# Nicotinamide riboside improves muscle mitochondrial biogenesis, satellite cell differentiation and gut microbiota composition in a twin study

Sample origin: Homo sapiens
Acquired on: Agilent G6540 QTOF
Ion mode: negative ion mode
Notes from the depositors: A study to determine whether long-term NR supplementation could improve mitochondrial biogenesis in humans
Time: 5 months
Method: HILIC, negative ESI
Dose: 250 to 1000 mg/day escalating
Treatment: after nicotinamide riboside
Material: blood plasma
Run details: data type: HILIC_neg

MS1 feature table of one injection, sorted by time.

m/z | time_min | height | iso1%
416.993 | 5.45 | 8.7e2 | -
322.995 | 5.45 | 8.5e2 | -
280.984 | 5.45 | 8.5e2 | -
470.995 | 5.45 | 8.4e2 | -
574.998 | 5.45 | 8.3e2 | -
699.005 | 5.45 | 8.2e2 | -
480.994 | 5.46 | 1.1e3 | -
473.000 | 5.46 | 1.1e3 | -
438.993 | 5.46 | 9.2e2 | -
687.004 | 5.46 | 8.0e2 | -
555.000 | 5.47 | 9.3e2 | -
346.999 | 5.47 | 8.3e2 | -
463.000 | 5.47 | 8.0e2 | -
306.997 | 5.48 | 1.0e3 | -
548.993 | 5.48 | 8.2e2 | -
376.990 | 5.49 | 9.5e2 | -
372.999 | 5.49 | 8.8e2 | -
505.004 | 5.49 | 8.3e2 | -
191.995 | 5.50 | 1.2e3 | -
455.001 | 5.50 | 9.8e2 | -
340.995 | 5.50 | 9.1e2 | -
259.982 | 5.51 | 1.0e3 | -
338.993 | 5.51 | 1.0e3 | -
339.001 | 5.53 | 9.3e2 | -
402.995 | 5.53 | 7.8e2 | -
346.995 | 5.55 | 8.1e2 | -
300.991 | 5.57 | 9.2e2 | -
334.992 | 5.57 | 8.4e2 | -
483.003 | 5.58 | 7.9e2 | -
651.002 | 5.59 | 8.3e2 | -
302.990 | 5.59 | 7.9e2 | -
520.908 | 5.63 | 1.2e3 | -
344.985 | 5.63 | 1.1e3 | -
384.935 | 5.63 | 1.1e3 | -
545.000 | 5.64 | 8.7e2 | -
456.994 | 5.65 | 8.8e2 | -
508.992 | 5.66 | 8.7e2 | -
394.986 | 5.66 | 8.4e2 | -
430.995 | 5.67 | 9.4e2 | -
658.998 | 5.67 | 8.6e2 | -
569.004 | 5.68 | 9.5e2 | -
418.994 | 5.68 | 8.0e2 | -
458.992 | 5.69 | 9.3e2 | -
450.992 | 5.69 | 8.6e2 | -
552.991 | 5.69 | 8.0e2 | -
554.998 | 5.70 | 1.0e3 | -
468.994 | 5.70 | 8.5e2 | -
627.002 | 5.71 | 8.8e2 | -
130.062 | 5.72 | 8.6e2 | -
388.996 | 5.72 | 8.0e2 | -
422.995 | 5.73 | 1.1e3 | -
452.997 | 5.73 | 8.8e2 | -
547.001 | 5.73 | 7.9e2 | -
326.989 | 5.74 | 1.1e3 | -
296.998 | 5.74 | 9.8e2 | -
336.991 | 5.74 | 7.9e2 | -
517.003 | 5.75 | 9.0e2 | -
372.996 | 5.75 | 8.5e2 | -
300.996 | 5.75 | 8.2e2 | -
426.986 | 5.76 | 8.8e2 | -
254.988 | 5.77 | 9.4e2 | -
438.996 | 5.77 | 8.3e2 | -
608.996 | 5.77 | 8.2e2 | -
506.987 | 5.77 | 7.9e2 | -
490.999 | 5.77 | 7.9e2 | -
530.996 | 5.79 | 1.0e3 | -
324.994 | 5.79 | 9.9e2 | -
633.003 | 5.79 | 9.3e2 | -
334.995 | 5.79 | 8.9e2 | -
533.002 | 5.79 | 8.2e2 | -
522.997 | 5.80 | 1.1e3 | -
294.985 | 5.80 | 1.1e3 | -
602.998 | 5.80 | 9.6e2 | -
447.003 | 5.80 | 9.0e2 | -
186.104 | 5.80 | 8.9e2 | -
486.996 | 5.80 | 8.7e2 | -
292.988 | 5.80 | 8.6e2 | -
406.991 | 5.80 | 8.6e2 | -
615.008 | 5.80 | 8.6e2 | -
514.997 | 5.80 | 8.5e2 | -
843.006 | 5.80 | 8.4e2 | -
448.997 | 5.80 | 8.3e2 | -
340.992 | 5.80 | 8.2e2 | -
368.995 | 5.81 | 1.1e3 | -
551.001 | 5.81 | 9.2e2 | -
454.999 | 5.81 | 9.2e2 | -
341.001 | 5.81 | 9.1e2 | -
336.996 | 5.81 | 9.0e2 | -
567.001 | 5.81 | 8.9e2 | -
394.987 | 5.81 | 8.7e2 | -
660.999 | 5.81 | 8.4e2 | -
680.995 | 5.81 | 8.4e2 | -
617.003 | 5.81 | 8.2e2 | -
537.001 | 5.81 | 8.2e2 | -
432.997 | 5.81 | 8.1e2 | -
765.001 | 5.81 | 8.1e2 | -
779.002 | 5.81 | 7.9e2 | -
306.999 | 5.82 | 1.1e3 | -
356.996 | 5.82 | 1.0e3 | -
300.992 | 5.82 | 9.3e2 | -
483.002 | 5.82 | 8.9e2 | -
505.004 | 5.82 | 8.6e2 | -
654.997 | 5.82 | 8.1e2 | -
418.992 | 5.82 | 7.8e2 | -
484.992 | 5.83 | 1.0e3 | -
384.993 | 5.83 | 9.2e2 | -
370.996 | 5.83 | 8.0e2 | -
553.002 | 5.83 | 7.9e2 | -
338.992 | 5.84 | 9.9e2 | -
604.998 | 5.84 | 9.2e2 | -
378.994 | 5.84 | 8.4e2 | -
442.994 | 5.85 | 8.4e2 | -
392.992 | 5.85 | 8.2e2 | -
259.001 | 5.89 | 8.5e2 | -
600.996 | 5.89 | 8.0e2 | -
456.994 | 5.90 | 1.1e3 | -
416.996 | 5.90 | 8.4e2 | -
512.996 | 5.90 | 8.4e2 | -
396.993 | 5.91 | 9.4e2 | -
414.993 | 5.91 | 9.3e2 | -
388.993 | 5.91 | 9.0e2 | -
438.993 | 5.91 | 8.9e2 | -
422.996 | 5.91 | 8.1e2 | -
484.998 | 5.92 | 9.9e2 | -
436.991 | 5.92 | 9.3e2 | -
695.000 | 5.92 | 8.6e2 | -
775.012 | 5.92 | 8.2e2 | -
640.997 | 5.92 | 7.8e2 | -
488.995 | 5.93 | 9.7e2 | -
490.995 | 5.93 | 9.7e2 | -
400.997 | 5.93 | 9.4e2 | -
594.992 | 5.93 | 8.1e2 | -
548.998 | 5.93 | 8.0e2 | -
186.039 | 5.94 | 1.1e3 | -
518.992 | 5.94 | 9.5e2 | -
464.998 | 5.94 | 9.4e2 | -
256.987 | 5.94 | 8.6e2 | -
368.987 | 5.94 | 8.3e2 | -
556.999 | 5.94 | 7.9e2 | -
268.987 | 5.95 | 1.1e3 | -
344.990 | 5.95 | 8.7e2 | -
433.002 | 5.95 | 8.4e2 | -
398.989 | 5.96 | 7.8e2 | -
318.985 | 5.97 | 1.1e3 | -
344.985 | 5.97 | 1.0e3 | -
480.999 | 5.97 | 9.6e2 | -
585.001 | 5.97 | 8.9e2 | -
292.987 | 5.97 | 8.8e2 | -
435.000 | 5.97 | 8.7e2 | -
484.987 | 5.97 | 8.1e2 | -
550.997 | 5.97 | 8.0e2 | -
440.998 | 5.98 | 1.0e3 | -
598.999 | 5.98 | 8.5e2 | -
678.999 | 5.98 | 8.2e2 | -
512.997 | 5.99 | 8.0e2 | -
356.993 | 6.00 | 1.0e3 | -
450.993 | 6.00 | 9.7e2 | -
338.996 | 6.01 | 8.0e2 | -
781.003 | 6.01 | 7.9e2 | -
430.995 | 6.01 | 7.9e2 | -
396.991 | 6.02 | 8.5e2 | -
462.994 | 6.02 | 7.9e2 | -
504.997 | 6.03 | 1.0e3 | -
500.991 | 6.03 | 9.2e2 | -
439.000 | 6.03 | 8.9e2 | -
458.990 | 6.04 | 9.6e2 | -
759.006 | 6.04 | 8.6e2 | -
580.995 | 6.04 | 8.2e2 | -
306.994 | 6.04 | 8.1e2 | -
452.997 | 6.04 | 8.1e2 | -
324.993 | 6.05 | 1.0e3 | -
294.988 | 6.06 | 1.1e3 | -
378.996 | 6.06 | 9.1e2 | -
564.998 | 6.06 | 8.7e2 | -
420.998 | 6.06 | 8.4e2 | -
731.003 | 6.06 | 8.3e2 | -
651.010 | 6.06 | 8.2e2 | -
541.004 | 6.06 | 8.1e2 | -
531.006 | 6.06 | 7.9e2 | -
404.995 | 6.06 | 7.8e2 | -
455.001 | 6.07 | 1.0e3 | -
350.994 | 6.07 | 9.9e2 | -
202.997 | 6.07 | 8.4e2 | -
358.995 | 6.08 | 1.1e3 | -
376.991 | 6.08 | 1.1e3 | -
417.000 | 6.08 | 8.7e2 | -
536.998 | 6.08 | 8.1e2 | -
554.998 | 6.08 | 7.9e2 | -
510.998 | 6.09 | 8.6e2 | -
482.996 | 6.09 | 8.2e2 | -
284.998 | 6.10 | 9.9e2 | -
356.998 | 6.12 | 9.6e2 | -
258.999 | 6.12 | 8.3e2 | -
426.993 | 6.12 | 8.2e2 | -
484.995 | 6.13 | 8.5e2 | -
436.984 | 6.13 | 8.3e2 | -
604.997 | 6.13 | 8.1e2 | -
388.998 | 6.14 | 8.9e2 | -
470.995 | 6.15 | 9.8e2 | -
307.000 | 6.15 | 9.0e2 | -
587.001 | 6.15 | 8.4e2 | -
813.004 | 6.15 | 7.9e2 | -
552.996 | 6.16 | 8.1e2 | -
672.997 | 6.17 | 7.9e2 | -
440.999 | 6.19 | 1.0e3 | -
613.008 | 6.19 | 8.3e2 | -
663.006 | 6.20 | 8.2e2 | -
358.995 | 6.21 | 1.2e3 | -
713.006 | 6.21 | 1.0e3 | -
422.999 | 6.24 | 1.2e3 | -
316.986 | 6.24 | 9.3e2 | -
665.002 | 6.24 | 8.0e2 | -
555.002 | 6.24 | 7.9e2 | -
230.989 | 6.25 | 1.0e3 | -
118.993 | 6.25 | 8.5e2 | -
566.995 | 6.25 | 8.5e2 | -
372.999 | 6.25 | 8.3e2 | -
581.003 | 6.25 | 8.1e2 | -
496.998 | 6.25 | 7.9e2 | -
354.990 | 6.26 | 1.1e3 | -
342.988 | 6.26 | 1.1e3 | -
500.999 | 6.26 | 1.1e3 | -
483.002 | 6.26 | 9.8e2 | -
584.997 | 6.26 | 9.3e2 | -
516.998 | 6.26 | 9.0e2 | -
322.992 | 6.26 | 8.4e2 | -
558.994 | 6.26 | 8.2e2 | -
402.998 | 6.26 | 8.2e2 | -
460.992 | 6.26 | 8.1e2 | -
302.992 | 6.26 | 8.0e2 | -
635.002 | 6.26 | 8.0e2 | -
386.991 | 6.26 | 8.0e2 | -
418.992 | 6.27 | 1.0e3 | -
400.994 | 6.27 | 1.0e3 | -
458.991 | 6.27 | 9.8e2 | -
432.995 | 6.27 | 9.6e2 | -
490.997 | 6.27 | 9.4e2 | -
318.992 | 6.27 | 9.4e2 | -
344.988 | 6.27 | 9.2e2 | -
280.989 | 6.27 | 8.5e2 | -
568.994 | 6.27 | 8.0e2 | -
468.991 | 6.27 | 7.9e2 | -
281.037 | 6.28 | 1.1e3 | -
338.996 | 6.28 | 9.5e2 | -
410.999 | 6.28 | 8.7e2 | -
597.002 | 6.28 | 8.6e2 | -
505.006 | 6.28 | 8.4e2 | -
383.002 | 6.28 | 8.1e2 | -
370.993 | 6.29 | 9.5e2 | -
384.996 | 6.29 | 8.8e2 | -
518.991 | 6.29 | 8.4e2 | -
619.000 | 6.29 | 8.2e2 | -
586.997 | 6.30 | 8.2e2 | -
425.001 | 6.30 | 7.9e2 | -
492.996 | 6.30 | 7.9e2 | -
446.998 | 6.31 | 1.2e3 | -
538.998 | 6.31 | 8.1e2 | -
637.006 | 6.31 | 7.9e2 | -
580.999 | 6.31 | 7.8e2 | -
421.001 | 6.32 | 8.5e2 | -
324.994 | 6.32 | 8.1e2 | -
532.998 | 6.34 | 9.4e2 | -
299.920 | 6.34 | 8.3e2 | -
424.988 | 6.35 | 1.2e3 | -
406.994 | 6.35 | 1.1e3 | -
490.992 | 6.36 | 1.0e3 | -
446.992 | 6.36 | 9.3e2 | -
453.000 | 6.36 | 8.7e2 | -
352.988 | 6.36 | 8.0e2 | -
656.999 | 6.36 | 7.9e2 | -
450.999 | 6.37 | 9.6e2 | -
226.995 | 6.37 | 9.4e2 | -
346.993 | 6.38 | 9.2e2 | -
715.004 | 6.38 | 8.2e2 | -
438.998 | 6.38 | 8.2e2 | -
291.084 | 6.39 | 1.1e3 | -
474.992 | 6.39 | 7.9e2 | -
1382.023 | 6.40 | 1.0e3 | 123
1405.019 | 6.40 | 9.6e2 | 45
695.000 | 6.41 | 9.3e2 | -
296.996 | 6.41 | 8.6e2 | -
322.995 | 6.41 | 8.1e2 | -
416.999 | 6.41 | 8.0e2 | -
573.000 | 6.41 | 7.8e2 | -
1057.999 | 6.42 | 9.3e2 | -
710.998 | 6.42 | 8.6e2 | -
687.002 | 6.42 | 7.9e2 | 68
436.998 | 6.43 | 9.7e2 | -
384.992 | 6.44 | 1.1e3 | -
707.001 | 6.44 | 8.9e2 | -
729.000 | 6.44 | 8.9e2 | -
564.993 | 6.44 | 8.4e2 | -
378.994 | 6.44 | 8.1e2 | -
711.987 | 6.46 | 1.1e3 | -
360.994 | 6.46 | 9.8e2 | -
232.933 | 6.46 | 9.6e2 | -
391.000 | 6.47 | 9.9e2 | -
314.991 | 6.47 | 9.1e2 | -
1080.989 | 6.47 | 8.3e2 | -
490.999 | 6.47 | 7.9e2 | -
374.993 | 6.48 | 1.1e3 | -
502.997 | 6.48 | 9.2e2 | -
465.005 | 6.48 | 8.7e2 | -
352.989 | 6.49 | 9.7e2 | -
654.998 | 6.49 | 8.7e2 | -
386.991 | 6.49 | 8.7e2 | -
478.996 | 6.49 | 8.6e2 | -
318.981 | 6.50 | 9.7e2 | -
474.998 | 6.50 | 8.8e2 | -
342.993 | 6.50 | 8.3e2 | -
734.986 | 6.50 | 8.2e2 | -
332.999 | 6.51 | 9.4e2 | -
540.997 | 6.51 | 8.9e2 | -
292.989 | 6.51 | 8.9e2 | -
434.997 | 6.51 | 8.6e2 | -
510.993 | 6.51 | 8.3e2 | -
504.995 | 6.51 | 8.3e2 | -
534.999 | 6.51 | 7.9e2 | -
408.993 | 6.52 | 1.1e3 | -
643.000 | 6.52 | 8.1e2 | -
350.993 | 6.53 | 1.1e3 | -
341.000 | 6.53 | 8.8e2 | -
570.998 | 6.53 | 8.8e2 | -
659.004 | 6.53 | 8.6e2 | -
440.992 | 6.53 | 8.3e2 | -
394.991 | 6.53 | 8.0e2 | -
499.004 | 6.53 | 7.9e2 | -
322.994 | 6.53 | 7.8e2 | -
473.001 | 6.54 | 8.8e2 | -
356.998 | 6.55 | 9.8e2 | -
346.996 | 6.55 | 8.7e2 | -
512.998 | 6.55 | 8.2e2 | -
628.992 | 6.55 | 8.2e2 | -
458.990 | 6.56 | 9.2e2 | -
92.007 | 6.56 | 8.5e2 | -
426.997 | 6.56 | 8.3e2 | -
605.000 | 6.56 | 8.1e2 | -
514.996 | 6.57 | 8.4e2 | -
704.996 | 6.57 | 8.3e2 | -
376.988 | 6.58 | 9.3e2 | -
555.000 | 6.58 | 8.3e2 | -
596.995 | 6.59 | 9.2e2 | -
422.989 | 6.59 | 8.5e2 | -
531.006 | 6.59 | 8.1e2 | -
300.992 | 6.60 | 9.5e2 | -
505.000 | 6.61 | 9.7e2 | -
302.991 | 6.61 | 9.5e2 | -
666.990 | 6.61 | 9.0e2 | -
402.999 | 6.61 | 8.5e2 | -
470.995 | 6.61 | 8.0e2 | -
308.998 | 6.62 | 9.9e2 | -
497.003 | 6.62 | 8.6e2 | -
376.993 | 6.63 | 1.1e3 | -
571.004 | 6.64 | 7.9e2 | -
406.997 | 6.65 | 9.0e2 | -
614.998 | 6.65 | 8.4e2 | -
502.994 | 6.65 | 8.1e2 | -
520.997 | 6.65 | 7.9e2 | -
290.993 | 6.65 | 7.9e2 | -
645.001 | 6.66 | 9.9e2 | -
522.994 | 6.66 | 8.9e2 | -
468.994 | 6.66 | 8.8e2 | -
717.004 | 6.66 | 8.8e2 | -
352.992 | 6.66 | 8.3e2 | -
452.994 | 6.67 | 1.1e3 | -
416.997 | 6.67 | 9.8e2 | -
299.918 | 6.67 | 8.9e2 | -
374.991 | 6.68 | 1.1e3 | -
304.989 | 6.68 | 7.9e2 | -
550.991 | 6.69 | 9.9e2 | -
402.994 | 6.69 | 9.3e2 | -
499.004 | 6.69 | 8.3e2 | -
471.001 | 6.69 | 8.1e2 | -
669.006 | 6.69 | 7.9e2 | -
464.994 | 6.70 | 8.3e2 | -
368.990 | 6.70 | 8.2e2 | -
480.993 | 6.70 | 7.8e2 | -
438.997 | 6.73 | 9.3e2 | -
180.990 | 6.73 | 8.9e2 | -
503.001 | 6.73 | 8.1e2 | -
600.994 | 6.73 | 8.0e2 | -
294.983 | 6.74 | 1.2e3 | -
488.996 | 6.74 | 9.8e2 | -
522.998 | 6.74 | 8.7e2 | -
259.001 | 6.74 | 8.0e2 | -
506.995 | 6.74 | 8.0e2 | -
588.997 | 6.74 | 7.9e2 | -
400.993 | 6.75 | 1.1e3 | -
286.996 | 6.75 | 8.1e2 | -
636.999 | 6.75 | 7.9e2 | -
306.997 | 6.76 | 9.5e2 | -
587.002 | 6.76 | 8.9e2 | -
288.994 | 6.76 | 8.9e2 | -
489.003 | 6.76 | 8.4e2 | -
408.997 | 6.77 | 1.1e3 | -
440.998 | 6.77 | 1.1e3 | -
366.991 | 6.77 | 8.6e2 | -
534.991 | 6.77 | 8.3e2 | -
515.005 | 6.78 | 9.4e2 | -
422.989 | 6.78 | 8.9e2 | -
